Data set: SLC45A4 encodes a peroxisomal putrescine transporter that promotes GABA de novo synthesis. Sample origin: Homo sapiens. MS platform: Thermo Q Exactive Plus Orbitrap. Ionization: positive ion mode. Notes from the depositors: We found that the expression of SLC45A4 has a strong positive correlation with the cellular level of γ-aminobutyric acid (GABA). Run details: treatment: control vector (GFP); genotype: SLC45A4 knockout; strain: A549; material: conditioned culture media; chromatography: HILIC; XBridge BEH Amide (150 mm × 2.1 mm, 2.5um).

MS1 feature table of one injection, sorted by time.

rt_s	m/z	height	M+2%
375	306.160	6.9e4	-
375	223.008	6.2e4	-
376	345.204	7.7e4	-
376	614.954	7.1e4	-
376	262.113	1.0e5	-
376	313.235	9.5e4	-
376	504.888	9.4e4	-
376	630.867	8.2e4	-
376	289.162	8.0e4	-
376	317.209	2.0e5	-
376	422.885	1.3e5	-
376	377.945	1.2e5	-
376	520.920	9.9e4	-
376	197.090	9.4e4	-
376	201.110	7.6e4	-
376	336.963	6.0e4	-
376	241.148	4.9e4	-
376	441.297	4.5e4	-
377	544.906	1.5e5	-
377	265.177	1.5e5	-
377	438.916	1.5e5	-
377	229.068	8.1e4	-
377	405.186	6.1e4	-
377	315.178	5.0e4	-
377	174.082	1.9e5	-
377	172.058	1.5e5	-
377	242.100	1.1e5	-
377	273.095	1.0e5	-
377	484.885	8.8e4	-
377	177.038	8.8e4	-
377	245.136	8.4e4	-
377	199.094	7.1e4	-
377	198.951	6.8e4	-
377	128.907	6.7e4	-
377	120.987	7.2e4	-
377	129.001	7.0e4	-
377	424.864	7.0e4	-
377	231.120	6.5e4	-
378	241.116	1.3e5	-
378	227.187	6.7e4	-
378	212.936	1.2e5	-
378	213.110	5.1e4	-
378	377.178	4.2e4	-
378	462.904	1.7e5	-
378	358.918	1.7e5	-
378	356.913	1.3e5	-
378	546.885	1.3e5	-
378	252.928	1.2e5	-
378	228.121	8.4e4	-
378	243.120	7.1e4	-
378	246.103	4.8e4	-
378	340.882	1.5e5	-
378	206.028	1.1e5	-
378	187.094	5.8e4	-
378	274.171	3.8e4	-
379	105.026	2.0e5	-
379	486.865	1.0e5	-
379	548.865	8.7e4	-
379	400.903	2.0e5	-
379	524.904	1.8e5	-
379	274.936	1.5e5	-
379	144.927	1.3e5	-
379	526.883	1.2e5	-
379	608.886	6.1e4	-
379	377.214	5.9e4	-
379	570.847	5.7e4	-
379	632.847	5.5e4	-
379	290.853	4.6e4	-
379	281.957	4.4e4	-
379	333.188	4.1e4	-
379	302.974	1.4e5	-
379	104.107	1.4e5	-
379	215.978	7.9e4	-
379	345.911	6.1e4	-
379	180.087	5.2e4	-
379	257.136	4.6e4	-
379	243.084	4.3e4	-
380	112.112	1.2e5	-
380	360.924	7.7e4	-
380	382.906	5.2e4	-
380	402.883	1.3e5	-
380	241.973	1.1e5	-
380	464.883	1.0e5	-
380	92.037	9.9e4	-
380	215.223	5.1e4	-
380	205.058	4.3e4	-
380	385.210	4.3e4	-
381	151.197	7.1e4	-
381	577.872	5.5e4	-
381	100.051	5.4e4	-
381	138.066	4.4e4	-
381	202.077	4.0e4	-
381	204.220	4.1e4	-
381	127.123	8.2e4	-
381	620.885	6.9e4	-
382	160.181	7.4e4	-
382	205.147	3.7e4	-
382	319.136	9.5e4	-
382	166.098	3.7e4	-
383	286.942	5.2e4	-
383	253.924	5.2e4	-
383	134.118	4.6e4	-
383	275.110	1.4e5	-
383	323.929	6.7e4	-
383	279.939	4.7e4	-
383	239.947	7.7e4	-
384	224.881	8.6e4	-
384	104.959	6.0e4	-
384	119.086	4.3e4	-
387	263.997	5.3e4	-
387	244.910	3.7e4	-
388	203.976	4.6e4	-
389	184.889	1.8e5	-
389	176.997	1.4e5	-
389	150.179	6.0e4	-
389	181.170	1.2e5	-
391	155.082	5.3e4	-
392	139.988	1.6e5	-
392	401.207	8.0e4	-
393	204.994	5.2e4	-
393	195.114	4.6e4	-
394	98.072	6.4e4	-
394	119.086	4.1e4	-
395	574.912	4.7e4	-
395	584.356	4.3e4	-
395	114.055	4.2e4	-
395	567.941	4.1e4	-
395	550.914	3.8e4	-
395	419.275	1.7e5	-
396	176.030	5.1e4	-
397	95.078	4.8e4	-
397	335.181	3.9e4	-
399	135.048	5.1e4	-
399	144.102	9.3e4	-
399	208.133	3.7e4	-
401	247.885	5.0e4	-
401	121.071	5.4e4	-
401	606.370	4.3e4	-
401	226.165	4.1e4	-
401	231.084	1.6e5	-
401	119.086	4.6e4	-
401	185.165	4.3e4	-
401	291.972	3.9e4	-
402	209.139	4.3e4	-
402	163.907	3.7e4	-
403	203.934	9.4e4	-
403	161.165	4.9e4	-
403	158.097	4.9e4	-
403	240.181	4.3e4	-
404	230.248	4.1e4	-
405	111.067	6.5e4	-
405	103.132	5.8e4	-
405	101.071	1.7e5	-
405	146.093	1.0e5	-
405	267.180	3.9e4	-
406	76.076	4.6e4	-
406	150.106	4.0e4	-
406	163.983	3.7e4	-
408	232.023	4.0e4	-
408	350.327	3.8e4	-
409	183.062	3.9e4	-
409	208.118	4.0e4	-
409	415.278	3.8e4	-
409	208.133	3.7e4	-
410	145.097	4.6e4	-
411	176.092	5.5e4	-
411	242.053	5.1e4	-
411	256.024	4.5e4	-
411	200.034	5.3e4	-
411	240.028	5.2e4	-
411	230.140	4.3e4	-
412	606.370	5.5e4	-
412	126.066	4.6e4	-
412	225.072	8.9e4	-
412	166.052	8.1e4	-
413	156.088	1.7e5	-
413	191.092	4.3e4	-
413	597.913	1.7e5	-
413	595.934	8.5e4	-
413	184.046	8.2e4	-
413	206.078	7.1e4	-
413	550.915	6.3e4	-
413	557.915	5.9e4	-
413	159.970	5.2e4	-
413	244.264	4.5e4	-
413	574.937	4.3e4	-
413	114.067	4.0e4	-
413	536.885	4.0e4	-
413	185.081	3.7e4	-
413	538.881	2.0e5	18
413	584.356	4.5e4	-
413	612.943	4.5e4	-
414	342.212	3.8e4	-
414	535.883	2.1e5	-
414	202.994	1.7e5	-
414	256.014	9.8e4	-
414	100.087	9.4e4	-
414	399.250	8.6e4	-
414	512.895	8.1e4	-
414	399.178	7.3e4	-
